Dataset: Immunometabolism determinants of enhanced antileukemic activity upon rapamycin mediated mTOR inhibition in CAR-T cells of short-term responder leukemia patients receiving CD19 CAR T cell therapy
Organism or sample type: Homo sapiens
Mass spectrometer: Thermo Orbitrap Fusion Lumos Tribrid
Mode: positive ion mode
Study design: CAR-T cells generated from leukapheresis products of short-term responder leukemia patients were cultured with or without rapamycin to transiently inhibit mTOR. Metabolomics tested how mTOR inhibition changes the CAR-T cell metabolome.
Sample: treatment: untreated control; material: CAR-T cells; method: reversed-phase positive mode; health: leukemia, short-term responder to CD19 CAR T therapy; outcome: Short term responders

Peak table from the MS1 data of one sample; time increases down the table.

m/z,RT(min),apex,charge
360.8838,1.23,6.8e5,-
862.6997,1.23,4.3e5,-
698.7778,1.23,3.1e5,-
129.1274,1.23,3.0e5,-
347.0941,1.24,6.3e5,-
310.1135,1.24,5.4e5,-
203.1502,1.24,3.9e5,-
332.0953,1.24,3.3e5,-
369.0760,1.24,3.2e5,-
840.7176,1.24,3.1e5,-
104.1070,1.25,1.4e6,-
764.7234,1.25,3.9e5,-
292.1029,1.25,3.2e5,-
146.1175,1.26,1.8e6,1
427.0951,1.28,1.9e6,1
449.0770,1.28,8.9e5,1
214.0512,1.28,5.8e5,2
138.0525,1.29,5.4e5,-
471.0589,1.29,3.3e5,-
354.1694,1.29,3.1e5,-
242.1153,1.32,2.1e6,1
137.1324,1.32,6.3e5,-
346.0410,1.33,4.4e5,-
324.0591,1.34,7.4e5,1
134.0270,1.34,3.9e5,-
203.1139,1.35,5.1e5,-
269.2485,1.35,4.9e5,-
365.1052,1.35,3.6e5,1
135.9453,1.38,4.4e5,-
227.2191,1.38,3.7e5,-
118.9426,1.39,6.8e5,-
158.9613,1.40,2.0e6,-
131.9298,1.40,7.3e5,-
172.9564,1.40,4.0e5,-
272.8624,1.40,3.1e5,-
116.9661,1.41,5.6e5,-
123.0804,1.41,5.4e5,-
137.1325,1.43,6.4e5,-
229.1185,1.43,5.2e5,-
229.9069,1.43,3.1e5,-
